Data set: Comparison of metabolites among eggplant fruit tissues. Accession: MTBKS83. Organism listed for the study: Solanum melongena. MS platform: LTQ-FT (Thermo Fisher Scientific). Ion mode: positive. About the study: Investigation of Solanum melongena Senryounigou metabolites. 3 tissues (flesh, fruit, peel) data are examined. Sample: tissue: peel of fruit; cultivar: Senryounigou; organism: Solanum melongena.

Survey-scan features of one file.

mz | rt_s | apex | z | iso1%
1102.619 | 1831 | 1.4e3 | - | -
1139.569 | 1831 | 1.3e3 | - | -
379.039 | 1834 | 2.9e3 | - | -
376.019 | 1834 | 2.0e3 | - | -
610.246 | 1834 | 7.6e2 | - | -
1123.704 | 1836 | 2.7e3 | - | -
551.352 | 1836 | 2.5e3 | - | -
487.254 | 1836 | 2.4e3 | - | -
1121.733 | 1836 | 1.3e3 | - | -
1133.745 | 1839 | 2.8e3 | 1 | 39
378.016 | 1839 | 2.2e3 | - | -
1124.557 | 1839 | 7.8e2 | - | -
405.448 | 1839 | 7.6e2 | - | -
198.185 | 1842 | 1.3e3 | - | -
811.463 | 1842 | 1.0e3 | - | -
377.045 | 1844 | 1.1e3 | - | -
1120.822 | 1844 | 6.4e2 | - | -
235.168 | 1844 | 6.2e2 | - | -
540.947 | 1847 | 3.2e3 | - | -
810.896 | 1847 | 1.4e3 | - | -
810.851 | 1847 | 9.0e2 | - | -
696.376 | 1847 | 8.1e2 | - | -
715.486 | 1847 | 6.9e2 | - | -
266.232 | 1850 | 1.4e3 | - | -
647.307 | 1850 | 9.7e2 | - | -
524.364 | 1850 | 7.9e2 | - | -
236.184 | 1852 | 1.9e3 | - | -
1102.749 | 1852 | 1.7e3 | - | -
1101.874 | 1852 | 5.7e2 | - | -
376.019 | 1855 | 2.2e3 | - | -
715.522 | 1855 | 1.2e3 | - | -
117.589 | 1855 | 8.5e2 | - | -
1120.654 | 1855 | 8.3e2 | - | -
609.215 | 1855 | 6.9e2 | - | -
1118.773 | 1858 | 2.7e3 | 1 | 61
1119.695 | 1858 | 2.5e3 | - | -
1124.709 | 1858 | 1.9e3 | - | -
810.393 | 1858 | 1.6e3 | - | -
715.575 | 1858 | 9.0e2 | - | -
469.363 | 1858 | 8.6e2 | - | -
540.612 | 1860 | 3.8e3 | 3 | 90
611.288 | 1863 | 1.3e3 | - | -
380.026 | 1863 | 1.1e3 | - | -
1101.823 | 1863 | 9.2e2 | - | -
1132.704 | 1863 | 6.8e2 | - | -
1123.732 | 1866 | 1.3e3 | - | -
266.232 | 1868 | 1.9e3 | - | -
249.206 | 1868 | 1.4e3 | - | -
811.444 | 1868 | 1.3e3 | - | -
1147.761 | 1868 | 1.1e3 | - | -
1118.551 | 1868 | 9.0e2 | - | -
1132.741 | 1871 | 4.0e3 | - | -
1140.618 | 1871 | 1.3e3 | - | -
559.353 | 1871 | 1.2e3 | - | -
1132.787 | 1871 | 7.7e2 | - | -
714.531 | 1874 | 1.1e3 | - | -
540.594 | 1874 | 7.6e2 | - | -
715.538 | 1876 | 8.2e2 | - | -
551.331 | 1876 | 6.7e2 | - | -
469.338 | 1876 | 5.3e2 | - | -
376.019 | 1879 | 2.0e3 | - | -
663.272 | 1879 | 1.5e3 | - | -
541.282 | 1879 | 1.4e3 | - | -
235.187 | 1879 | 1.1e3 | - | -
188.017 | 1879 | 1.1e3 | - | -
1494.466 | 1879 | 1.1e3 | - | -
715.575 | 1879 | 9.7e2 | - | -
625.248 | 1879 | 5.8e2 | - | -
1133.703 | 1879 | 4.9e2 | - | -
266.233 | 1882 | 2.1e3 | - | -
382.029 | 1882 | 1.3e3 | - | -
663.243 | 1882 | 1.0e3 | - | -
810.851 | 1882 | 1.0e3 | - | -
663.321 | 1882 | 7.6e2 | - | -
1132.823 | 1882 | 7.6e2 | - | -
1118.597 | 1882 | 6.4e2 | - | -
188.018 | 1884 | 8.6e2 | - | -
663.259 | 1884 | 6.1e2 | - | -
680.297 | 1884 | 6.0e2 | - | -
714.501 | 1887 | 1.2e3 | - | -
745.503 | 1890 | 1.5e3 | - | -
117.590 | 1890 | 7.1e2 | - | -
235.186 | 1892 | 2.0e3 | - | -
715.591 | 1892 | 8.6e2 | - | -
1101.745 | 1894 | 2.8e3 | - | -
810.394 | 1894 | 1.6e3 | 2 | 86
308.001 | 1894 | 1.1e3 | - | -
269.093 | 1897 | 2.1e3 | - | -
134.540 | 1899 | 3.5e3 | - | -
644.118 | 1899 | 3.3e3 | 1 | 56
268.573 | 1899 | 3.1e3 | - | -
269.091 | 1899 | 3.0e3 | - | -
269.067 | 1899 | 2.8e3 | - | -
877.386 | 1899 | 2.6e3 | - | -
134.537 | 1899 | 2.4e3 | - | -
537.184 | 1899 | 2.2e3 | - | -
810.962 | 1899 | 1.9e3 | - | -
646.081 | 1899 | 1.8e3 | - | -
1123.772 | 1899 | 1.6e3 | - | -
134.538 | 1901 | 2.2e3 | - | -
